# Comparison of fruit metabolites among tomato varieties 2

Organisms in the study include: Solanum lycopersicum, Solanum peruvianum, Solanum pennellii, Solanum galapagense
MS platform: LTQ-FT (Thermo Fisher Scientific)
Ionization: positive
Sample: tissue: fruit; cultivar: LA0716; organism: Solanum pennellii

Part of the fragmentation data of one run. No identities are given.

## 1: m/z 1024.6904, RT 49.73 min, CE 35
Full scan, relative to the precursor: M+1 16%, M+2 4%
mass_to_charge: [955.5435, 911.8322, 653.2711]
i: [50, 100, 17]

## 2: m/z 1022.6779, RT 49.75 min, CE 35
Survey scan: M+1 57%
mass_to_charge: [923.8282, 811.5261, 800.6254, 605.0594, 419.2235]
i: [36, 45, 17, 25, 100]

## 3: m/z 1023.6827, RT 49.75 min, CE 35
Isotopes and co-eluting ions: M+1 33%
mass_to_charge: [979.7002, 936.0026, 869.5309, 667.5253, 617.4073, 382.7910]
i: [56, 33, 32, 25, 100, 28]

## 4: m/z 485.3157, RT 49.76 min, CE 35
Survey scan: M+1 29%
mass_to_charge: [467.2655, 397.1489, 383.1642, 309.1360, 285.1464, 267.0564, 197.0351, 183.1839]
i: [5, 100, 5, 8, 62, 4, 23, 12]

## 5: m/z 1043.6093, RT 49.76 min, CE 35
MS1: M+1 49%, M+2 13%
mass_to_charge: [1015.2712, 689.4382, 632.5333, 607.5652, 598.5486, 579.1500, 499.3157, 497.2399, 496.3961, 485.3089, 420.2737, 419.4877, 337.3108]
i: [27, 4, 20, 51, 10, 5, 4, 20, 100, 11, 15, 44, 20]

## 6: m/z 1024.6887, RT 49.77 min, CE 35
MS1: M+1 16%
mass_to_charge: [1006.7051, 981.4375, 939.7200, 919.5439, 746.2064, 606.8423, 559.1195]
i: [57, 23, 100, 79, 35, 70, 50]

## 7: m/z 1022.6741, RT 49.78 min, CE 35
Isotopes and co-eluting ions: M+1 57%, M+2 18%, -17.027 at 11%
mass_to_charge: [934.6917, 890.1526, 770.4392, 666.0733, 597.6782, 367.3852]
i: [16, 17, 46, 100, 61, 25]

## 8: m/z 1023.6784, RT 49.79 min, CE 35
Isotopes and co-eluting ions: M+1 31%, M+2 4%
mass_to_charge: [995.4272, 963.1619, 892.0499, 770.7548, 722.3306, 684.6910]
i: [14, 25, 42, 53, 23, 100]

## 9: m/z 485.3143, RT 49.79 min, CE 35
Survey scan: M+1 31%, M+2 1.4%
mass_to_charge: [467.2494, 397.1670, 383.0706, 378.9350, 308.7603, 298.9365, 285.2277, 243.0783, 196.9594, 183.0877]
i: [3, 100, 4, 4, 3, 3, 48, 3, 24, 10]

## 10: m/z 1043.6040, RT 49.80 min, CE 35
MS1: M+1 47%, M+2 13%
mass_to_charge: [1024.8519, 1001.4659, 941.4205, 939.6312, 930.2097, 842.9896, 834.4263, 833.4535, 799.7454, 786.4144, 760.4296, 632.3758, 607.5367, 535.9745, 498.2103, 497.2126, 496.1401, 485.3773, 401.1114]
i: [8, 5, 13, 8, 21, 34, 17, 20, 22, 26, 7, 32, 9, 13, 14, 49, 100, 11, 9]

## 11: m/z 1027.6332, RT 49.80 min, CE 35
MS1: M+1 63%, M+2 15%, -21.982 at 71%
mass_to_charge: [525.3788, 496.5680, 325.2689]
i: [100, 6, 6]

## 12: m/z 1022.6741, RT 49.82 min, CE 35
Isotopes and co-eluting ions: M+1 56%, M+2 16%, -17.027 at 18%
mass_to_charge: [1004.7104, 961.9478, 933.4822, 891.0154, 890.2188, 666.1455]
i: [72, 86, 100, 68, 39, 33]

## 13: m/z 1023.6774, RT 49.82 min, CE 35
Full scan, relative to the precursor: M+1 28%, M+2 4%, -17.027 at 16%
mass_to_charge: [1005.7227, 1004.8412, 937.2672, 906.4241, 851.4916, 810.4421, 757.5899, 753.2426, 742.3307, 678.8714, 656.8215, 644.3701, 459.2494]
i: [79, 18, 89, 24, 13, 100, 66, 30, 26, 61, 11, 13, 24]

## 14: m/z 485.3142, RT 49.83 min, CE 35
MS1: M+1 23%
mass_to_charge: [466.9419, 397.1988, 383.3232, 313.1893, 309.2556, 299.1476, 285.1772, 215.0518, 197.0773, 183.2090]
i: [4, 100, 7, 5, 8, 7, 67, 3, 26, 7]

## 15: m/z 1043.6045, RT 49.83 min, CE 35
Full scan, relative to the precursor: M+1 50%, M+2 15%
mass_to_charge: [954.8165, 921.6437, 876.8682, 817.7542, 727.6694, 671.3024, 632.4105, 607.3927, 590.3699, 548.8188, 497.9336, 496.2861, 485.5404, 420.3710, 419.5169]
i: [9, 9, 12, 4, 19, 15, 14, 22, 6, 28, 10, 100, 9, 24, 19]

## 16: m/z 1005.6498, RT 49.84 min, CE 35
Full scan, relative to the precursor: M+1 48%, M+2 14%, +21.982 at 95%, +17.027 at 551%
mass_to_charge: [987.7988, 987.0555, 959.2971, 637.5566]
i: [15, 37, 100, 28]

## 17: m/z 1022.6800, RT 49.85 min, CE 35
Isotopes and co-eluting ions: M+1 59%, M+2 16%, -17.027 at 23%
mass_to_charge: [1004.6678, 968.9348, 934.0277, 890.3787, 889.6658, 858.7571, 790.8518]
i: [31, 96, 100, 84, 37, 32, 19]

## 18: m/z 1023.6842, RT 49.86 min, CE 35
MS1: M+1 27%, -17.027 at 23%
mass_to_charge: [951.7148, 909.5557, 900.1310, 888.4335, 864.0770, 698.0879, 667.6296, 653.0762, 646.9318]
i: [95, 100, 80, 100, 53, 37, 29, 34, 73]

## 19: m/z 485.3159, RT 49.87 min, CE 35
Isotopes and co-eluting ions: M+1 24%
mass_to_charge: [467.2083, 429.3913, 397.1732, 383.2823, 309.2954, 299.1886, 291.1030, 285.1922, 210.9974, 197.1311, 183.1627]
i: [8, 6, 100, 10, 6, 9, 4, 58, 4, 23, 7]

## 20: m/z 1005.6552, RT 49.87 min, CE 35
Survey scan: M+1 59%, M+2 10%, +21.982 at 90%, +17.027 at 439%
mass_to_charge: [989.6367, 988.6086, 987.7435, 934.4028, 843.5060, 842.6771, 743.8096, 727.5954, 721.0293, 698.6138, 631.0079, 605.3958, 595.4492, 535.2755, 428.7434, 422.1525, 406.1357, 349.2086]
i: [35, 35, 18, 28, 10, 99, 17, 100, 47, 38, 10, 18, 58, 34, 39, 22, 14, 11]

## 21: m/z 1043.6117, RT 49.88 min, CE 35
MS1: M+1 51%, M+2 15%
mass_to_charge: [1015.4229, 998.9005, 958.9902, 833.4894, 735.2715, 705.4934, 687.5602, 624.2085, 607.2777, 497.5718, 496.5622, 485.3152, 479.4532, 418.9864, 391.1344]
i: [11, 10, 27, 34, 31, 21, 33, 19, 87, 8, 100, 97, 50, 51, 6]

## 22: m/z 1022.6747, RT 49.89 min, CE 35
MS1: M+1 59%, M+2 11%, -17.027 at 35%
mass_to_charge: [890.4342, 852.2795, 842.5824, 778.9047, 778.1229, 719.3768, 678.8041, 442.0622]
i: [42, 43, 35, 55, 100, 32, 79, 72]

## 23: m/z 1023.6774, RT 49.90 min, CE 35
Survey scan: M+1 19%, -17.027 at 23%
mass_to_charge: [1007.0664, 1005.1583, 1003.2507, 892.1385, 745.3954, 496.2145, 490.4154]
i: [45, 100, 42, 28, 31, 26, 14]

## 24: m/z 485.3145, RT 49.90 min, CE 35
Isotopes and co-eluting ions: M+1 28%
mass_to_charge: [467.1100, 429.2592, 397.1579, 383.1833, 359.3866, 309.1312, 299.0993, 285.1013, 199.1291, 197.0028]
i: [9, 8, 100, 12, 3, 10, 4, 58, 4, 31]

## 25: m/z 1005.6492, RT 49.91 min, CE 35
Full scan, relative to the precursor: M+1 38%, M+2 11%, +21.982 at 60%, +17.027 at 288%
mass_to_charge: [987.4799, 959.3274, 952.5045, 841.2018, 749.3041, 727.4351, 720.3063, 713.4512, 693.8234, 681.4449, 575.7767]
i: [45, 100, 28, 39, 14, 32, 37, 21, 18, 22, 46]

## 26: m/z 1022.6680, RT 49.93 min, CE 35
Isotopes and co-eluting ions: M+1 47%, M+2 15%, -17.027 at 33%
mass_to_charge: [1004.4734, 976.4790, 921.8738, 918.4401, 908.9171, 904.8639, 890.9346, 887.6331, 863.2631, 860.6655, 854.6328, 806.6387, 694.5517, 667.0083, 638.3491, 590.3733, 385.2587]
i: [72, 32, 44, 37, 39, 61, 48, 68, 24, 76, 100, 36, 98, 24, 14, 40, 26]

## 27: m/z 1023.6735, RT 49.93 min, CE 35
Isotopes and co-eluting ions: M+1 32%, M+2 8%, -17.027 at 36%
mass_to_charge: [1007.7297, 993.8777, 950.9396, 891.0560, 836.2317, 826.3929, 814.5500, 738.3719, 677.1709, 552.2642, 524.9442]
i: [86, 85, 76, 49, 19, 71, 100, 20, 26, 18, 24]

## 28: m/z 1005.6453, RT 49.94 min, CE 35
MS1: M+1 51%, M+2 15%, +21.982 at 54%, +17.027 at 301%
mass_to_charge: [947.8019, 935.6267, 869.4293, 844.5829, 802.4561, 779.1711, 753.8035, 747.8804, 703.7156, 681.2607, 609.1391, 575.5881, 565.5302, 549.8434, 495.0795, 475.2071, 455.9824, 309.2428, 283.3256]
i: [42, 15, 36, 39, 56, 41, 55, 29, 26, 20, 34, 100, 93, 18, 30, 12, 31, 44, 31]

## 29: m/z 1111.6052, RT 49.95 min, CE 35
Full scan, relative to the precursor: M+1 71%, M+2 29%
mass_to_charge: [1093.6709, 1092.0486, 1067.7832, 1054.8201, 1053.6206, 1052.9111, 1025.5171, 982.4393, 980.5769, 950.7205]
i: [34, 8, 8, 4, 100, 22, 4, 12, 4, 3]

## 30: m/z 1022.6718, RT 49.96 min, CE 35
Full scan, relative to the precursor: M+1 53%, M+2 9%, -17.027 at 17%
mass_to_charge: [994.6534, 891.1066, 889.9882, 850.6691, 666.8043, 453.9633]
i: [81, 55, 40, 37, 100, 43]
